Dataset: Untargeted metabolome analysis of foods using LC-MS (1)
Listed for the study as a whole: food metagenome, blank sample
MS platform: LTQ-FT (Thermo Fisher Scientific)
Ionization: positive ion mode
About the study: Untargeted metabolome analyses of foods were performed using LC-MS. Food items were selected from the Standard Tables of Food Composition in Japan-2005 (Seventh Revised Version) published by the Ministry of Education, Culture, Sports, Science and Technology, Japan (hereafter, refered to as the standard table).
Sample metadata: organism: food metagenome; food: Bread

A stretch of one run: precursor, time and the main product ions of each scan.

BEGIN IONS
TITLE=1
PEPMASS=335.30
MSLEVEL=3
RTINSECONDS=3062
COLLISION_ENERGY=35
111.9812 183
264.1632 331
278.2391 999
END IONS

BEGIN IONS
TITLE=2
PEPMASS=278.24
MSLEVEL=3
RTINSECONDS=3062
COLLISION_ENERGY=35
84.2278 71
106.9902 72
120.9714 101
123.1072 72
131.0703 71
133.1514 191
138.2990 73
147.1614 120
152.2915 100
161.0749 128
163.1131 73
165.2140 80
166.1129 86
168.0861 184
182.2004 135
187.2311 100
189.1058 305
194.1244 216
208.1866 96
218.1224 72
236.2809 999
260.5920 70
END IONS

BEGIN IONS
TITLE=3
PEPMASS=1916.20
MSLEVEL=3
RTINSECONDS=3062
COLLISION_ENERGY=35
1684.4536 30
1839.0044 32
1853.3066 27
1873.3486 26
1878.6367 27
1884.4065 27
1885.6687 82
1887.9832 71
1893.6086 999
1894.5059 415
1897.2224 30
1900.1140 72
1901.4104 68
1903.1960 116
1905.6045 21
1909.8103 62
END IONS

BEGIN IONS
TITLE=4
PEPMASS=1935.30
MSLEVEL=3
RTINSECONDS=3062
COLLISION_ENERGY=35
602.0604 45
1222.5576 30
1648.4656 35
1798.1433 35
1817.5039 27
1819.6968 41
1821.2600 220
1837.6509 26
1842.7815 48
1869.8782 175
1870.9954 50
1874.0925 107
1880.9678 218
1882.8088 453
1888.9673 537
1890.9180 999
1892.7952 30
1908.2571 65
1910.5408 26
1920.8047 109
1921.8423 49
1929.5105 237
END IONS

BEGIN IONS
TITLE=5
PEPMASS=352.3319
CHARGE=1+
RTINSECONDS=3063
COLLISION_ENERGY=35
278.2892 237
295.3637 114
334.6831 113
335.3731 999
END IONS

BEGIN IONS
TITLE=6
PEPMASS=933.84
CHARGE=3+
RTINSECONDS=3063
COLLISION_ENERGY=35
1881.2615 39
1894.6317 26
1897.8425 191
1906.8837 56
1914.6229 28
1917.1044 25
1924.5336 37
1925.9377 91
1933.9528 41
1936.9889 44
1939.0833 46
1941.7626 275
1954.4183 258
1955.1199 38
1977.0314 28
1979.3494 78
1982.0560 31
1982.8420 165
1985.1461 58
1989.3191 31
1993.6730 999
1995.4283 34
END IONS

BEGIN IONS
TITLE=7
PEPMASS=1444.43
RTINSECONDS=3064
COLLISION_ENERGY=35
547.1124 70
1012.0980 358
1074.8911 113
1266.3735 252
1344.5471 346
1373.9894 580
1383.7100 406
1389.4534 172
1408.2765 224
1417.1556 166
1422.2079 371
1426.4197 999
END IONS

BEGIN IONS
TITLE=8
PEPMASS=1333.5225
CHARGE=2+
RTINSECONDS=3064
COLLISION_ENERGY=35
1689.9462 235
1839.3942 437
1885.7511 123
1906.6974 80
1910.5095 168
1917.6046 113
1933.9192 117
1937.6776 280
1939.2478 999
1952.0460 193
1952.8035 117
1956.2240 88
1956.9108 399
1958.6073 230
1959.7645 405
1962.6614 169
1964.1760 121
1970.1946 116
1988.6204 140
1990.1854 391
1998.4320 188
1999.4398 432
END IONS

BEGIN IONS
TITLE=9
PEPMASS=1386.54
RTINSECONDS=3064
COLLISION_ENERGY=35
625.3048 324
662.1508 211
1066.6218 242
1127.0448 924
1367.9451 999
1368.9705 590
END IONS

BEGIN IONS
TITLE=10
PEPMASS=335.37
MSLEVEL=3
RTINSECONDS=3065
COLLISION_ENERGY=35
112.0694 143
264.3065 239
278.2458 999
317.4016 23
318.5092 20
END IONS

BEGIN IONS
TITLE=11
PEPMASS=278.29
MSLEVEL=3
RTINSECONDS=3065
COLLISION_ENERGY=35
92.9313 114
106.9991 226
109.0417 116
122.8914 86
125.6937 71
133.1238 135
134.9775 130
137.9867 117
149.5101 102
152.2957 74
160.9888 65
162.9834 155
177.1256 54
180.2190 111
182.0615 145
189.1117 256
194.2564 369
205.2077 193
206.8232 166
236.2295 999
260.4984 97
261.4198 85
END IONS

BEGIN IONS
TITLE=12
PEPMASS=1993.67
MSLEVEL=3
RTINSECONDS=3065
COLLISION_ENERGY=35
1815.3962 161
1818.2407 72
1822.9502 51
1837.0952 21
1934.7664 312
1936.0815 35
1938.5229 71
1946.9854 119
1947.5881 126
1948.8650 376
1950.7893 24
1955.6409 54
1959.1760 655
1964.7893 278
1967.4377 66
1972.8381 136
1983.5408 57
1985.0266 999
END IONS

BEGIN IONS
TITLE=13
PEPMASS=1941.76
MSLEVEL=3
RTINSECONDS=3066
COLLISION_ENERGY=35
1761.9548 44
1793.9321 395
1794.6599 23
1829.6650 296
1849.3708 47
1873.2688 137
1878.0127 135
1886.9143 73
1893.4431 825
1894.3562 126
1902.7981 31
1905.5618 240
1909.6504 51
1913.7483 999
1917.4036 53
1919.2717 38
1923.5991 31
1928.5674 50
1929.2214 92
1933.5051 289
1936.9741 43
1939.9875 28
END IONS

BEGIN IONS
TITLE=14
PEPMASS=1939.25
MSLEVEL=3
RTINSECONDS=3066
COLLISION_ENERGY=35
1731.5071 33
1798.7500 88
1846.2346 999
1847.0293 22
1861.5776 26
1863.8613 45
1872.5730 86
1875.8826 22
1878.1416 488
1882.6370 53
1887.9473 494
1891.9370 34
1904.1443 34
1910.4536 484
1914.1072 104
1916.1248 24
1921.6992 172
1934.4753 58
1935.5972 256
1936.2732 935
1937.0017 63
END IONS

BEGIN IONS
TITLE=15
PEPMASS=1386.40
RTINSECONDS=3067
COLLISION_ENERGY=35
418.7957 169
892.2969 145
1314.8208 107
1357.5071 702
1362.8059 999
1368.5354 73
END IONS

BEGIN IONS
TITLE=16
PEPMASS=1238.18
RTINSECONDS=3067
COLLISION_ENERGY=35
492.3074 78
579.3607 67
646.0262 100
691.1185 75
785.5284 203
823.8918 61
837.3488 642
887.9077 999
888.5557 119
905.0420 218
907.0509 67
911.6138 97
924.1152 620
954.1787 174
975.4091 339
992.1567 102
1116.5436 253
1124.3816 113
1149.5723 67
1167.4360 227
1173.5920 268
1207.6707 112
END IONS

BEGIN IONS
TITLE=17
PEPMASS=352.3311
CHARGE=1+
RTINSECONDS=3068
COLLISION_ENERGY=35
264.3248 102
278.2519 236
295.2747 107
335.3806 999
END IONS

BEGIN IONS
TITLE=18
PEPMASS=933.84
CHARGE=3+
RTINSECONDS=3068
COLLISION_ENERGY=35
908.4256 23
1827.7609 25
1910.2924 27
1936.5751 24
1965.7440 117
1992.8951 999
1996.8468 56
1998.7435 32
END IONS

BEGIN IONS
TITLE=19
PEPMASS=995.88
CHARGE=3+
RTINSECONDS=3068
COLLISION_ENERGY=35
1166.5443 130
1300.6002 129
1692.7233 546
1816.9694 195
1826.4202 350
1887.2819 288
1897.3099 274
1904.5302 183
1906.6444 126
1918.4211 982
1933.2257 502
1954.8783 246
1956.2771 183
1968.2365 122
1976.3358 288
1977.0660 156
1982.4265 554
1983.5100 165
1984.3922 687
1993.2177 806
1996.0817 999
1997.3925 378
END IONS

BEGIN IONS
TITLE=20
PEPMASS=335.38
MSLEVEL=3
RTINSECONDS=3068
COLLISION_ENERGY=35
112.0299 193
168.1102 28
194.1301 27
264.3341 231
278.2304 999
307.3708 25
317.3600 42
END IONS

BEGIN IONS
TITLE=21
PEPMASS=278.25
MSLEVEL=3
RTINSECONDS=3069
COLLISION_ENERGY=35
97.0784 39
108.9542 47
119.0382 39
126.1240 152
133.0022 39
138.1347 45
145.2008 58
146.8033 72
152.0925 181
154.2001 93
161.0880 58
165.9550 105
168.2972 113
176.1833 87
180.2740 110
188.9073 260
191.1024 60
194.4469 95
201.1144 45
208.3138 129
222.2112 60
236.2554 999
END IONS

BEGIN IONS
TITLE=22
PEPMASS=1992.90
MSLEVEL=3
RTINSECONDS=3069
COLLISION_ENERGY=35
1861.9780 718
1865.5947 483
1866.6301 145
1874.7756 41
1891.9065 33
1909.1333 189
1917.2354 51
1921.6868 428
1924.8352 130
1926.8245 47
1935.0552 999
1938.0527 156
1952.9150 49
1959.5598 131
1972.4202 201
1973.2256 234
1981.1797 74
1982.2405 905
1984.5862 212
1986.2502 313
1988.0740 48
1989.1003 466
END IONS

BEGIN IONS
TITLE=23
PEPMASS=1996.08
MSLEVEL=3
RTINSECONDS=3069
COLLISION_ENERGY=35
1831.9746 208
1864.4973 139
1885.5381 348
1889.0725 286
1894.8538 116
1931.4490 119
1947.1743 86
1951.4465 803
1955.5232 982
1957.6516 365
1965.8220 99
1967.3779 642
1968.0588 137
1970.2788 247
1972.7483 303
1976.6843 827
1977.6216 376
1981.5671 97
1982.5056 167
1984.8616 999
1989.6714 214
1993.4543 508
END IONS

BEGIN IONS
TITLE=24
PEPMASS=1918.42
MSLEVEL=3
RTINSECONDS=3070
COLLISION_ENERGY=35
1772.0139 90
1779.8643 47
1803.9741 34
1813.2271 40
1824.9866 45
1834.2261 164
1861.4900 56
1866.7888 950
1876.1956 34
1882.0837 112
1890.1306 69
1893.6497 25
1897.0044 70
1898.3025 29
1901.4880 999
1903.7400 26
1904.7463 314
1908.9104 61
1911.2146 174
1913.4595 32
1914.3291 36
1916.1497 198
END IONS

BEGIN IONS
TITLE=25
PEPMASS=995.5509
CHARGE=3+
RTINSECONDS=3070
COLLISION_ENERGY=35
1827.7423 124
1865.8016 65
1877.2937 380
1885.4504 559
1892.4095 42
1916.7170 66
1936.3474 200
1938.4083 181
1948.9049 117
1956.2429 50
1956.9246 111
1967.3290 53
1974.4725 77
1976.4080 438
1978.6937 71
1982.6886 98
1983.6970 65
1987.6888 130
1993.0510 379
1995.6560 999
1997.1190 74
1997.8616 50
END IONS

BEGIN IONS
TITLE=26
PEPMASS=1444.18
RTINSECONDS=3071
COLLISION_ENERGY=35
442.4102 771
810.8136 215
1014.2029 205
1041.6843 727
1059.1101 303
1117.7219 358
1182.2609 144
1192.3379 599
1293.8320 999
1378.5413 188
END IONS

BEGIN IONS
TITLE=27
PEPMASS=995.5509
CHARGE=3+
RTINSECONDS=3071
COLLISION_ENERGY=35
1836.5157 26
1873.3289 40
1882.7209 28
1920.9208 122
1923.0067 41
1925.9103 44
1928.5007 33
1931.2434 292
1938.7375 999
1939.6458 36
1942.8453 164
1951.1876 157
1972.9749 90
1976.4441 103
1981.3197 53
1982.1086 60
1984.3226 260
1992.3358 36
1995.7750 29
1997.3235 33
1998.1693 32
1999.9583 114
END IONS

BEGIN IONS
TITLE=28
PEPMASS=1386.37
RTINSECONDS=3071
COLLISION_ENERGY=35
901.5492 401
926.6722 130
986.0532 653
1242.8076 791
1367.5669 999
END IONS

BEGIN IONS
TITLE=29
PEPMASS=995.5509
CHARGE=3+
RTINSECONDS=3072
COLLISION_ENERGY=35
653.2846 30
843.8264 31
960.9487 81
1300.6383 37
1810.1541 125
1852.0414 317
1884.4752 27
1894.8542 170
1898.2424 540
1919.2440 41
1922.6667 433
1924.1038 29
1941.7990 140
1954.0808 63
1971.7850 364
1978.5812 999
1979.3849 61
1980.6044 52
1992.6335 76
1994.2711 36
1996.4574 41
1999.9246 150
END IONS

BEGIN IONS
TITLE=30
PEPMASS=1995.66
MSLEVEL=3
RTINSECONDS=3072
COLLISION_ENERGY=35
1707.3347 55
1804.2747 78
1881.1575 52
1890.9751 73
1894.8711 65
1913.1653 102
1925.0046 73
1928.6482 89
1931.9492 34
1933.1077 171
1936.8743 34
1939.5212 93
1946.2786 999
1951.9927 90
1955.5210 39
1969.0535 167
1970.7346 406
1975.7839 351
1980.7720 94
1984.1428 101
1991.1350 56
1992.6982 242
END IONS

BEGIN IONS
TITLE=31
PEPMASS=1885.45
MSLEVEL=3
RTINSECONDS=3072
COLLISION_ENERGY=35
1671.4617 36
1752.6091 23
1817.6581 27
1830.6378 113
1847.0287 58
1847.8909 26
1860.6934 118
1873.1276 122
1874.4313 263
1877.2897 33
1879.2688 999
END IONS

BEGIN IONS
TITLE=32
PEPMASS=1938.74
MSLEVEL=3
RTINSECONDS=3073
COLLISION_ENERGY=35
1754.0745 32
1769.1313 36
1816.3145 46
1821.6582 458
1844.7827 999
1847.1509 108
1854.4304 39
1859.7498 47
1864.2756 89
1871.1841 39
1884.3381 179
1894.3982 73
1905.3159 86
1907.1360 97
1911.1638 152
1913.2678 44
1914.6755 223
1916.1831 87
1918.8181 61
1919.4939 301
1922.6335 38
1926.3469 31
END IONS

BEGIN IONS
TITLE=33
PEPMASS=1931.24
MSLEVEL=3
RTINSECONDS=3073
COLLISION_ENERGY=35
715.4607 28
1038.5239 42
1674.7983 95
1818.9346 57
1822.8477 67
1858.0767 89
1871.0823 52
1879.6663 79
1882.3342 999
1887.7781 44
1891.2847 79
1892.5596 351
1896.0059 39
1900.2563 205
1905.2271 106
1908.3999 304
1909.0833 29
1913.3320 200
1914.1887 117
1915.1436 100
1921.0227 76
1928.3508 120
END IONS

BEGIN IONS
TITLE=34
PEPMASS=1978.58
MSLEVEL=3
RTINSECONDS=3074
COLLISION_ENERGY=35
1806.6160 121
1832.3015 391
1861.0369 198
1862.9978 429
1871.9272 611
1877.6462 195
1878.6150 90
1885.0022 358
1891.8213 134
1899.5278 101
1901.4373 339
1914.0088 105
1919.5286 999
1931.1853 103
1931.8286 194
1939.2820 447
1942.8577 255
1944.7771 520
1955.3442 198
1968.1716 165
1971.7981 445
1973.9939 128
END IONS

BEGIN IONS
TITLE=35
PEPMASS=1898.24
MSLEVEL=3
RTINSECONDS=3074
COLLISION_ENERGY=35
690.2603 104
830.7621 62
909.6819 74
1727.7793 129
1746.6298 194
1763.2865 91
1769.1436 565
1804.3999 71
1806.4323 425
1815.7283 197
1816.5421 135
1823.2382 177
1830.9933 78
1841.8690 79
1851.2509 65
1860.5444 239
1865.0741 108
1870.3364 185
1881.5580 117
1885.8875 204
1893.3837 77
1895.6320 999
END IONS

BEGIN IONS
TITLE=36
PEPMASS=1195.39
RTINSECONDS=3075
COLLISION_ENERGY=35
354.2187 298
708.3571 394
793.3878 461
951.3910 133
960.8121 229
1007.0513 999
1138.0730 108
1176.7919 528
1178.5337 214
END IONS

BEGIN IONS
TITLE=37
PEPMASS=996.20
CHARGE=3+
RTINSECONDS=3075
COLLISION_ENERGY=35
960.9221 57
1779.1067 34
1858.4369 142
1863.3961 77
1867.1790 656
1878.5665 869
1883.4163 104
1890.4680 36
1927.4054 81
1932.0162 134
1944.1979 212
1948.8458 64
1962.3551 89
1964.0243 514
1965.2136 551
1971.4797 43
1987.3401 70
1989.6375 32
1993.9563 44
1994.9357 199
1998.1569 176
1999.1912 999
END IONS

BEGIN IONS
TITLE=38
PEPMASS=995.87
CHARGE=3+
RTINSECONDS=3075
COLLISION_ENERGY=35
960.3982 97
979.1735 114
1156.6737 41
1166.6299 87
1848.0006 52
1879.4178 93
1896.6189 66
1913.7894 43
1921.5143 46
1925.3417 155
1928.3615 238
1934.6780 285
1942.6385 42
1970.9515 132
1975.7694 999
1977.7811 51
1983.6946 313
1987.6667 416
1989.0782 134
1989.7577 287
1996.3323 67
1997.3118 357
END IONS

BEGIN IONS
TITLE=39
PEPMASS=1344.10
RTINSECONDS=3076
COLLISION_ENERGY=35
865.7160 132
1040.1428 999
1185.2034 87
1315.7325 234
END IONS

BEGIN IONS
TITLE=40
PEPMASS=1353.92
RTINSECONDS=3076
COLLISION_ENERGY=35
469.3439 183
597.6493 184
653.0665 355
758.3746 141
950.5520 150
958.5786 189
966.5386 421
1026.6204 179
1094.6421 124
1220.9285 172
1231.5355 604
1279.4241 395
1310.6453 83
1312.9341 999
1314.5483 759
END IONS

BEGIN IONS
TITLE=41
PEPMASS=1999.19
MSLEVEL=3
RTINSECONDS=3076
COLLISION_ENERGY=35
1769.0864 179
1840.5947 196
1855.4141 80
1879.2222 119
1886.9546 151
1894.7561 65
1896.3035 270
1897.5374 228
1912.4082 69
1916.3679 98
1927.0935 52
1933.3518 254
1951.1145 502
1957.7109 247
1963.6306 115
1967.1829 999
1969.5017 233
1971.9460 265
1974.9324 57
1980.9172 475
1989.8069 152
1993.1602 238
END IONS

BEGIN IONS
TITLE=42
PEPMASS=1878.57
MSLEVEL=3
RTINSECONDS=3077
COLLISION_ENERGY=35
1322.9666 42
1712.0729 35
1722.2916 21
1735.4586 33
1748.6146 34
1785.9254 71
1815.9459 24
1823.6934 20
1836.3164 37
1843.1635 219
1856.1915 158
1859.4886 112
1873.1449 999
1876.5216 23
END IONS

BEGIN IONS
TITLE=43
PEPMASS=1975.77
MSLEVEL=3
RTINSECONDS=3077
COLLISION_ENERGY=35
1744.9695 220
1797.3838 507
1824.1453 310
1886.5427 166
1897.8425 999
1900.5554 172
1906.9067 500
1911.2646 509
1917.7427 230
1924.5093 175
1928.4836 115
1936.3193 306
1938.7737 250
1945.6121 552
1946.7512 125
1948.7087 793
1953.5396 523
1955.3281 784
1957.1636 183
1960.1577 388
1964.2712 241
1968.7922 144
END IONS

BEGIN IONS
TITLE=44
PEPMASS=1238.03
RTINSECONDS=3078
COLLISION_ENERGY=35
821.5737 273
914.0927 460
1109.7976 115
1122.9966 999
1204.9573 811
1210.1556 328
END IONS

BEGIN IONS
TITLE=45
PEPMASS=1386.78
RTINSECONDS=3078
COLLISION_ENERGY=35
422.8882 831
460.3474 387
884.5348 728
1339.4838 534
1362.0565 999
END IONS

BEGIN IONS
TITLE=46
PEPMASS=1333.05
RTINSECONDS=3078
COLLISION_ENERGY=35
992.8103 570
1011.8372 999
1220.8052 214
1296.4589 215
1314.6187 859
END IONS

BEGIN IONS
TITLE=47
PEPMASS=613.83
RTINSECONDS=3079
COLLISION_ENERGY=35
379.2632 318
381.1039 272
399.6909 227
485.2784 159
490.3065 227
498.2470 999
520.5361 238
595.4259 113
596.3080 166
END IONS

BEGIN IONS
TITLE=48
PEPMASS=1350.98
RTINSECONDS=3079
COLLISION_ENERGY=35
656.7781 182
683.0479 662
1272.7756 999
END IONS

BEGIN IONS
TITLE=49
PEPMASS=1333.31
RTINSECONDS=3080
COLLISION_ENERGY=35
613.0508 87
775.7035 103
801.1516 395
948.8878 233
1059.5404 999
1164.5996 488
1288.3536 539
1314.6511 796
END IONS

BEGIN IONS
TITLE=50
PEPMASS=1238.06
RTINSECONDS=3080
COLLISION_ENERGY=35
354.4059 815
451.3965 252
586.4354 968
604.3998 488
664.7797 578
668.2220 352
692.3542 400
939.1888 913
1071.5178 161
1075.7367 573
1167.6497 458
1177.3596 177
1191.4742 415
1196.1587 177
1220.4961 999
END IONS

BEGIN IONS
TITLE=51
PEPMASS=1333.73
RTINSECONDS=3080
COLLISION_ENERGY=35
784.8288 177
1081.1285 999
1105.6888 177
1176.7004 549
1215.6682 391
1316.1016 605
1316.8297 230
END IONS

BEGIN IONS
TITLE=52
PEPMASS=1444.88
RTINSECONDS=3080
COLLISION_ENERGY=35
577.0660 999
1140.6282 123
1252.1831 272
END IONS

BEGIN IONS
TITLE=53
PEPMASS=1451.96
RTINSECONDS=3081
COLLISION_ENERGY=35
598.2432 466
678.5350 101
769.7528 281
839.6019 501
870.1053 325
1057.5253 999
1062.6713 626
1079.8271 157
1313.8179 282
1338.8518 377
1423.6339 305
1435.2719 449
1438.5884 237
END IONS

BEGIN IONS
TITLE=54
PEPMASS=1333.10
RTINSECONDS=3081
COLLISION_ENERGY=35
950.5701 418
951.4655 336
1036.3650 524
1227.1570 832
1246.9558 743
1296.1547 999
1297.2482 631
1304.7668 469
END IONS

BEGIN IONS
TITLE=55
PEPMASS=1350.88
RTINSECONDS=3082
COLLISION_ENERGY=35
490.0449 999
614.3755 350
950.3564 856
1326.2678 910
1329.1465 207
1330.8225 160
END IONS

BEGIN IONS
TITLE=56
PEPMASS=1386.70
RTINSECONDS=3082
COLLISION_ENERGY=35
975.5273 109
1129.2148 176
1164.0410 147
1269.5430 229
1351.4048 401
1363.7128 999
1369.7759 234
END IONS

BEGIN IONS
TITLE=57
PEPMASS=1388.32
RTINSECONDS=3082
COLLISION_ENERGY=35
922.4088 224
1174.7606 666
1202.5383 249
1222.7310 178
1273.1951 107
1342.9100 999
1351.4905 590
1359.5695 348
END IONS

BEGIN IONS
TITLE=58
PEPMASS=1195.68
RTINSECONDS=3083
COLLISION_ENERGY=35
536.3925 254
724.6783 999
841.4690 910
850.6125 404
856.5702 340
906.1547 581
907.4287 96
936.6511 438
1099.5438 489
1135.1042 141
1157.5150 175
1177.8435 517
END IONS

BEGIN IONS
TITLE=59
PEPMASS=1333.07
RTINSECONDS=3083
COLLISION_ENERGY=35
1184.2449 299
1206.2297 113
1248.0728 233
1276.3401 112
1304.3087 604
1317.2605 999
END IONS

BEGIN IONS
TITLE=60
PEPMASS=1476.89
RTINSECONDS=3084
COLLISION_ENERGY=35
456.9179 999
748.8657 444
769.3106 422
1348.5092 760
END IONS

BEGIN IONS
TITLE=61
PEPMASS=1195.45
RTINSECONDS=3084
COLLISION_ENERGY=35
655.1371 203
767.5298 419
770.1937 228
772.5982 251
795.2263 587
809.4332 187
815.1160 209
816.6018 999
823.6154 315
839.3156 997
841.6488 597
857.4591 630
895.5710 173
915.9854 393
920.7583 518
1073.4348 198
1087.9426 812
1121.7683 455
1150.7305 191
1167.6339 547
1179.1683 371
1180.4628 335
END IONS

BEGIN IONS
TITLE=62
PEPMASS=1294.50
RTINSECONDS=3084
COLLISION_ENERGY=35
378.2371 231
434.9858 160
551.7802 681
609.2954 280
685.5366 257
902.1807 816
911.5699 277
936.7721 679
938.9690 213
940.3159 231
980.0836 117
984.6620 394
993.3029 300
1021.6091 536
1053.0261 719
1064.6606 999
1089.6356 298
1107.9553 98
1262.0537 531
1266.0938 178
1276.2139 617
1282.2668 503
END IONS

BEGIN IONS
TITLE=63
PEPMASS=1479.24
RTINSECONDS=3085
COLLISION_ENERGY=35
482.7711 403
551.7630 291
599.4149 233
623.4261 181
894.2598 122
939.4769 198
1051.6678 444
1151.8473 67
1165.3243 50
1197.2676 121
1264.9812 240
1396.5840 999
1425.2365 145
1442.8717 318
1448.7589 216
1460.5389 82
1462.7113 314
END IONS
